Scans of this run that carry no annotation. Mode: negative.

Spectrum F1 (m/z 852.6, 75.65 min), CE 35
m=721.5 h=4
m=792.6 h=100

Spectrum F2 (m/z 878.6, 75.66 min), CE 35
m=747.5 h=6
m=818.5 h=100

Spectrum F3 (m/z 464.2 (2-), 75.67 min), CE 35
m=191.1 h=15
m=241.1 h=75
m=255.3 h=64
m=256.3 h=16
m=375.3 h=100
m=376.3 h=14
m=391.4 h=46
m=392.4 h=14
m=407.4 h=48
m=451.4 h=17
m=553.4 h=43
m=673.4 h=34
m=674.4 h=13
m=687.6 h=34
m=736.3 h=98
m=737.5 h=25
m=753.4 h=93
m=754.6 h=43

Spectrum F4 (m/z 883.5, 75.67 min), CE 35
m=255.2 h=7
m=329.3 h=100
m=330.3 h=53
m=331.4 h=9
m=391.2 h=7
m=392.1 h=11
m=465.3 h=31
m=466.3 h=26
m=467.4 h=8
m=553.4 h=7
m=554.5 h=14
m=571.5 h=6
m=572.4 h=11
m=573.4 h=8
m=628.4 h=48
m=629.4 h=13
m=722.4 h=24
m=723.4 h=9

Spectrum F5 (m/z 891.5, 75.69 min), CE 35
m=437.6 h=3
m=457.5 h=9
m=563.6 h=6
m=581.2 h=7
m=583.5 h=29
m=641.6 h=9
m=651.4 h=6
m=653.2 h=5
m=679.7 h=9
m=703.5 h=3
m=721.7 h=3
m=741.6 h=88
m=759.6 h=5
m=765.6 h=7
m=791.5 h=100
m=831.7 h=9
m=832.7 h=4
m=849.5 h=10

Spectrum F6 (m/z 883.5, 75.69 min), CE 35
m=255.1 h=5
m=329.3 h=100
m=330.4 h=14
m=391.3 h=9
m=465.3 h=36
m=466.4 h=6
m=553.4 h=13
m=554.4 h=4
m=571.4 h=13
m=627.4 h=32
m=628.4 h=9
m=721.5 h=13

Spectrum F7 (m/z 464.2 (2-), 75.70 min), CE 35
m=241.0 h=62
m=255.2 h=69
m=295.4 h=18
m=297.0 h=15
m=345.4 h=20
m=357.2 h=14
m=375.2 h=100
m=391.3 h=28
m=407.3 h=27
m=451.4 h=13
m=553.3 h=37
m=575.5 h=34
m=673.3 h=52
m=687.6 h=31
m=736.4 h=57
m=753.4 h=80
m=754.5 h=31
m=777.4 h=23

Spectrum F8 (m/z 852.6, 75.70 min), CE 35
m=721.6 h=6
m=792.6 h=100

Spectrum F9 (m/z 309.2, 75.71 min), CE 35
m=197.1 h=53
m=199.1 h=5
m=209.2 h=4
m=227.1 h=10
m=251.2 h=3
m=263.3 h=14
m=265.2 h=13
m=273.3 h=10
m=291.2 h=100

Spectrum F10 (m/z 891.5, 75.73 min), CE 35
m=457.5 h=8
m=535.5 h=3
m=563.4 h=13
m=581.3 h=5
m=583.5 h=47
m=609.4 h=4
m=610.2 h=3
m=651.7 h=4
m=653.5 h=5
m=679.4 h=6
m=697.4 h=4
m=741.5 h=95
m=759.6 h=12
m=765.6 h=14
m=791.5 h=100
m=830.6 h=15
m=831.6 h=10
m=849.6 h=10

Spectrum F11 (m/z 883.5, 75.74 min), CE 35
m=255.3 h=7
m=329.3 h=100
m=330.3 h=22
m=391.3 h=7
m=465.3 h=29
m=466.3 h=6
m=553.4 h=10
m=571.4 h=21
m=572.4 h=5
m=627.3 h=29
m=628.4 h=9
m=645.4 h=4
m=721.4 h=9
m=722.5 h=5

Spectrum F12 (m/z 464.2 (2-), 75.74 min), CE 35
m=241.0 h=46
m=255.2 h=73
m=293.4 h=14
m=336.2 h=16
m=345.3 h=21
m=375.3 h=76
m=376.4 h=23
m=391.2 h=46
m=407.3 h=26
m=451.3 h=17
m=553.4 h=62
m=575.1 h=19
m=673.5 h=46
m=687.6 h=25
m=736.3 h=64
m=737.4 h=19
m=753.4 h=100
m=754.6 h=27

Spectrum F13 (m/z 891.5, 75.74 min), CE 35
m=457.3 h=8
m=458.4 h=6
m=583.5 h=32
m=584.6 h=14
m=651.5 h=7
m=679.2 h=7
m=741.5 h=92
m=742.5 h=33
m=759.5 h=5
m=760.4 h=7
m=765.6 h=8
m=791.6 h=78
m=792.6 h=44
m=821.6 h=7
m=831.6 h=12
m=833.5 h=100
m=849.6 h=8
m=874.6 h=7

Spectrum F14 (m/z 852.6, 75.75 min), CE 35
m=721.5 h=9
m=792.6 h=100

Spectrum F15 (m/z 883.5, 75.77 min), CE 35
m=255.3 h=5
m=297.2 h=3
m=329.3 h=100
m=330.3 h=17
m=391.2 h=8
m=465.3 h=34
m=466.3 h=5
m=553.4 h=15
m=554.6 h=5
m=571.4 h=11
m=627.4 h=32
m=628.3 h=5
m=721.5 h=13

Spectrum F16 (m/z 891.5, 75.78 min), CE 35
m=297.3 h=10
m=457.5 h=9
m=535.5 h=6
m=551.2 h=4
m=563.5 h=9
m=583.4 h=38
m=651.5 h=7
m=659.5 h=7
m=679.5 h=15
m=697.7 h=6
m=741.5 h=84
m=759.6 h=5
m=791.6 h=100
m=826.6 h=6
m=830.6 h=13
m=831.6 h=14
m=849.5 h=16
m=873.2 h=7

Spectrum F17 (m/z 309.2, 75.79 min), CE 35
m=197.1 h=61
m=199.1 h=4
m=227.2 h=11
m=247.2 h=3
m=263.4 h=15
m=265.2 h=14
m=273.2 h=9
m=291.2 h=100

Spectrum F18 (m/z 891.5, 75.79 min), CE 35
m=295.3 h=4
m=457.4 h=4
m=583.5 h=29
m=584.3 h=9
m=654.0 h=3
m=709.5 h=10
m=741.6 h=38
m=742.5 h=18
m=759.5 h=4
m=791.5 h=39
m=792.5 h=31
m=821.2 h=3
m=832.9 h=13
m=833.6 h=100
m=850.7 h=5

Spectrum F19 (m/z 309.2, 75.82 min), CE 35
m=197.1 h=59
m=199.1 h=5
m=227.2 h=11
m=263.3 h=15
m=265.3 h=16
m=273.2 h=8
m=291.2 h=100

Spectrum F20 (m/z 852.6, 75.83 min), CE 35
m=721.6 h=7
m=722.7 h=6
m=792.0 h=12
m=792.6 h=100
m=793.6 h=96

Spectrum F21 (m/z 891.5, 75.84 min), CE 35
m=279.0 h=4
m=536.3 h=4
m=564.6 h=5
m=583.6 h=7
m=584.6 h=3
m=595.6 h=3
m=679.6 h=4
m=741.5 h=32
m=742.4 h=22
m=760.5 h=4
m=791.5 h=17
m=792.7 h=14
m=821.4 h=5
m=833.4 h=100
m=849.6 h=4

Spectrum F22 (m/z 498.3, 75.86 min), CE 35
m=203.1 h=4
m=257.3 h=31
m=301.3 h=100
m=462.1 h=6

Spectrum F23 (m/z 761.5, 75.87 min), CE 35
m=251.1 h=22
m=269.3 h=14
m=283.2 h=19
m=293.4 h=22
m=371.5 h=27
m=374.4 h=22
m=427.0 h=14
m=449.2 h=54
m=458.2 h=29
m=575.9 h=52
m=637.5 h=14
m=661.3 h=33
m=698.6 h=15
m=715.3 h=100
m=724.7 h=26
m=725.5 h=23
m=739.3 h=16
m=743.1 h=22

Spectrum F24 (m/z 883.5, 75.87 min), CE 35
m=255.3 h=8
m=256.2 h=8
m=329.4 h=100
m=330.3 h=99
m=331.4 h=20
m=391.4 h=10
m=392.4 h=7
m=465.3 h=37
m=466.3 h=28
m=553.4 h=16
m=554.4 h=13
m=555.5 h=10
m=572.4 h=15
m=627.4 h=27
m=628.4 h=47
m=722.6 h=14
m=723.5 h=11
m=826.5 h=10

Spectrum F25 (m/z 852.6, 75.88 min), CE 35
m=721.4 h=7
m=722.5 h=5
m=792.6 h=100
m=793.6 h=83

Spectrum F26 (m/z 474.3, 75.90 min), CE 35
m=277.2 h=100

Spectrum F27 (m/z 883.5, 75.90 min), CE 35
m=329.3 h=100
m=330.3 h=82
m=331.4 h=14
m=391.3 h=8
m=392.3 h=10
m=465.3 h=30
m=466.3 h=35
m=553.5 h=5
m=554.3 h=9
m=571.3 h=15
m=572.5 h=14
m=627.3 h=22
m=628.4 h=50
m=629.3 h=8
m=646.6 h=6
m=721.6 h=8
m=722.7 h=15
m=723.5 h=8

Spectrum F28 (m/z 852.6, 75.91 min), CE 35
m=721.6 h=4
m=722.6 h=6
m=792.6 h=100
m=793.5 h=70

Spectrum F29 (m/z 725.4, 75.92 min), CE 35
m=223.0 h=15
m=241.0 h=31
m=255.3 h=59
m=297.1 h=20
m=307.0 h=5
m=391.2 h=57
m=469.3 h=16
m=487.4 h=4
m=488.3 h=6
m=528.3 h=5
m=553.4 h=100
m=571.5 h=23
m=645.4 h=4
m=677.7 h=4
m=678.6 h=4
m=679.4 h=6
m=706.2 h=7
m=707.1 h=7

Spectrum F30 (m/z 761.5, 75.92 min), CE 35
m=269.4 h=38
m=391.1 h=42
m=431.3 h=22
m=461.4 h=19
m=463.1 h=25
m=465.5 h=28
m=605.2 h=67
m=607.0 h=15
m=623.3 h=50
m=631.5 h=100
m=645.2 h=11
m=673.6 h=17
m=675.3 h=23
m=703.5 h=59
m=707.2 h=44
m=715.3 h=34
m=725.4 h=60
m=743.6 h=54

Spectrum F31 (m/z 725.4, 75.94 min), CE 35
m=223.0 h=12
m=241.0 h=30
m=255.3 h=41
m=295.4 h=3
m=297.3 h=7
m=307.1 h=4
m=315.1 h=4
m=391.3 h=58
m=409.2 h=3
m=469.2 h=11
m=553.4 h=100
m=563.3 h=4
m=571.5 h=13
m=664.2 h=4
m=678.3 h=5
m=679.3 h=7
m=695.4 h=4

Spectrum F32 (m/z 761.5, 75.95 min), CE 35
m=281.5 h=45
m=311.2 h=32
m=319.5 h=22
m=333.3 h=32
m=393.6 h=22
m=430.1 h=67
m=431.5 h=23
m=483.5 h=35
m=490.2 h=21
m=545.3 h=20
m=570.5 h=20
m=637.3 h=20
m=645.5 h=53
m=650.1 h=56
m=715.4 h=100
m=732.6 h=32
m=743.3 h=34
m=746.2 h=24

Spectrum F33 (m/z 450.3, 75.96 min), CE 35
m=253.3 h=100
m=414.2 h=4

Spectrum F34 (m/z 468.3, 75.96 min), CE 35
m=200.9 h=19
m=215.9 h=13
m=219.9 h=12
m=271.3 h=91
m=279.2 h=57
m=342.0 h=15
m=361.3 h=26
m=368.0 h=24
m=369.1 h=12
m=377.5 h=22
m=410.2 h=15
m=412.3 h=21
m=423.2 h=13
m=424.2 h=17
m=432.2 h=86
m=433.5 h=21
m=450.4 h=100
m=451.4 h=19

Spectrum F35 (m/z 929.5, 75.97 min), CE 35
m=647.3 h=5
m=687.4 h=3
m=831.6 h=7
m=849.6 h=100

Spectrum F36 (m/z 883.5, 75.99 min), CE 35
m=255.3 h=4
m=329.3 h=100
m=391.5 h=8
m=464.3 h=3
m=465.4 h=27
m=553.4 h=12
m=571.4 h=17
m=627.3 h=28
m=721.5 h=11

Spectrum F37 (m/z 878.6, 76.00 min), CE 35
m=747.5 h=9
m=818.5 h=100

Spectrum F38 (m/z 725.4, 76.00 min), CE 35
m=223.0 h=11
m=241.0 h=35
m=255.3 h=75
m=259.1 h=12
m=297.2 h=19
m=307.2 h=5
m=315.4 h=5
m=391.4 h=66
m=464.9 h=5
m=469.3 h=9
m=487.4 h=4
m=553.3 h=100
m=571.4 h=35
m=644.6 h=3
m=678.3 h=11
m=679.3 h=10

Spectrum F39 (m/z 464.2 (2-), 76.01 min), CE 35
m=241.0 h=67
m=255.2 h=62
m=295.3 h=19
m=336.3 h=16
m=345.3 h=19
m=375.3 h=74
m=383.2 h=16
m=391.2 h=47
m=407.3 h=42
m=553.4 h=59
m=575.5 h=31
m=673.4 h=33
m=674.4 h=17
m=687.6 h=32
m=736.2 h=72
m=737.5 h=26
m=753.4 h=100
m=754.4 h=38

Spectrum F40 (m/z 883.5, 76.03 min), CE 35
m=255.3 h=6
m=329.3 h=100
m=391.4 h=7
m=465.4 h=34
m=553.4 h=9
m=571.4 h=18
m=627.4 h=31
m=721.6 h=13
m=783.3 h=3

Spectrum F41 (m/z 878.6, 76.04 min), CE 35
m=747.5 h=8
m=818.6 h=100

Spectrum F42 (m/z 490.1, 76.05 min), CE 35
m=454.2 h=100

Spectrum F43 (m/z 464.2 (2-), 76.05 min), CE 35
m=241.1 h=68
m=255.2 h=91
m=256.3 h=19
m=295.3 h=16
m=297.1 h=21
m=336.3 h=18
m=375.3 h=100
m=391.2 h=40
m=407.3 h=61
m=553.4 h=49
m=575.5 h=17
m=673.3 h=45
m=687.5 h=41
m=688.5 h=23
m=736.3 h=75
m=737.5 h=23
m=753.5 h=95
m=754.5 h=45

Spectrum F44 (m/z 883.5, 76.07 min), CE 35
m=255.2 h=6
m=329.3 h=100
m=391.3 h=5
m=465.3 h=29
m=553.4 h=14
m=571.3 h=16
m=627.4 h=26
m=645.4 h=3
m=721.4 h=11

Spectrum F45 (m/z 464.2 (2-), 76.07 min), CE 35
m=241.1 h=69
m=255.3 h=76
m=293.3 h=14
m=297.0 h=15
m=336.3 h=14
m=375.2 h=87
m=376.4 h=21
m=391.2 h=45
m=407.3 h=17
m=553.3 h=43
m=575.3 h=26
m=673.3 h=42
m=687.6 h=44
m=736.4 h=60
m=737.5 h=23
m=753.4 h=100
m=754.5 h=29
m=777.5 h=17

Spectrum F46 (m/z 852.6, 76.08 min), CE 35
m=721.6 h=6
m=792.5 h=100

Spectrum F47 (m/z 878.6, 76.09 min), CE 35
m=747.5 h=8
m=818.5 h=100

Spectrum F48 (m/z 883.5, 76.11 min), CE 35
m=255.3 h=6
m=329.3 h=100
m=330.3 h=15
m=391.3 h=8
m=465.3 h=35
m=466.2 h=4
m=553.3 h=10
m=554.4 h=3
m=571.4 h=11
m=572.5 h=4
m=627.4 h=29
m=628.4 h=6
m=721.5 h=9
m=722.5 h=3

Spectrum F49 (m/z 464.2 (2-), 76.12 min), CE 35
m=241.0 h=68
m=255.3 h=68
m=256.3 h=17
m=293.3 h=17
m=297.2 h=18
m=375.4 h=89
m=391.3 h=37
m=407.3 h=23
m=553.4 h=53
m=575.3 h=23
m=673.3 h=53
m=687.5 h=37
m=688.5 h=15
m=736.4 h=74
m=737.5 h=21
m=753.4 h=100
m=754.6 h=23
m=777.6 h=19

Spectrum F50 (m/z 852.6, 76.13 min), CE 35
m=721.4 h=6
m=792.5 h=100

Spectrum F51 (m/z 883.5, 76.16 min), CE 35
m=255.3 h=5
m=329.3 h=100
m=330.3 h=17
m=391.2 h=6
m=465.3 h=29
m=466.4 h=4
m=553.3 h=12
m=554.3 h=4
m=571.5 h=11
m=627.4 h=29
m=628.4 h=7
m=645.4 h=4
m=721.5 h=14
m=722.6 h=7

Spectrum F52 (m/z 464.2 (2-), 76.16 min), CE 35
m=241.0 h=53
m=255.2 h=81
m=296.9 h=17
m=357.2 h=15
m=375.2 h=100
m=376.3 h=16
m=391.3 h=46
m=407.4 h=31
m=451.3 h=12
m=553.4 h=35
m=575.5 h=20
m=673.4 h=36
m=674.3 h=13
m=687.6 h=23
m=736.4 h=71
m=737.3 h=13
m=753.4 h=94
m=754.6 h=28

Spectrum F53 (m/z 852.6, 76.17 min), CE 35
m=721.4 h=6
m=792.6 h=100

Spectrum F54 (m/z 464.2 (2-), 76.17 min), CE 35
m=241.0 h=57
m=255.3 h=92
m=256.2 h=19
m=293.4 h=14
m=296.9 h=18
m=336.4 h=34
m=375.2 h=100
m=391.3 h=59
m=407.3 h=49
m=553.3 h=55
m=575.3 h=27
m=673.4 h=47
m=687.6 h=36
m=688.7 h=17
m=736.3 h=60
m=737.5 h=21
m=753.5 h=95
m=754.4 h=35

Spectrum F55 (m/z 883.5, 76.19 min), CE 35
m=255.3 h=6
m=329.3 h=100
m=330.4 h=17
m=391.3 h=11
m=465.3 h=37
m=466.4 h=8
m=553.4 h=13
m=571.5 h=12
m=627.4 h=32
m=628.4 h=8
m=721.6 h=11
m=722.5 h=4

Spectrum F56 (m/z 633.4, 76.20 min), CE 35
m=407.8 h=7
m=409.5 h=10
m=429.4 h=4
m=437.5 h=66
m=455.5 h=7
m=457.5 h=100
m=479.7 h=4
m=509.8 h=5
m=529.0 h=5
m=565.3 h=9
m=569.5 h=7
m=573.4 h=9
m=587.1 h=7
m=597.4 h=5
m=601.3 h=4
m=615.4 h=24
m=616.1 h=6
m=618.3 h=5

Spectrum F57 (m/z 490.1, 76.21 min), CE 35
m=454.2 h=100

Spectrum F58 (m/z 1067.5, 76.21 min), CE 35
m=389.1 h=10
m=512.4 h=30
m=583.3 h=11
m=721.1 h=11
m=733.7 h=9
m=741.4 h=56
m=748.3 h=9
m=792.7 h=11
m=855.4 h=38
m=879.7 h=44
m=892.6 h=10
m=901.5 h=22
m=906.7 h=100
m=955.9 h=12
m=987.3 h=27
m=1009.7 h=20
m=1031.6 h=24
m=1049.6 h=37

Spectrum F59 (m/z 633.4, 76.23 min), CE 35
m=337.5 h=5
m=375.3 h=6
m=409.6 h=8
m=437.5 h=43
m=447.4 h=5
m=457.4 h=100
m=467.4 h=7
m=469.6 h=7
m=479.4 h=7
m=499.5 h=13
m=504.1 h=7
m=510.6 h=9
m=557.5 h=22
m=571.7 h=5
m=577.8 h=11
m=589.3 h=8
m=596.7 h=5
m=615.4 h=58

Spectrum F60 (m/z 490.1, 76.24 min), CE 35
m=454.2 h=100

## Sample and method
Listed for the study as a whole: food metagenome, blank sample
Instrument: LTQ-FT (Thermo Fisher Scientific)
Run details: food: Pork hum; organism: food metagenome
Data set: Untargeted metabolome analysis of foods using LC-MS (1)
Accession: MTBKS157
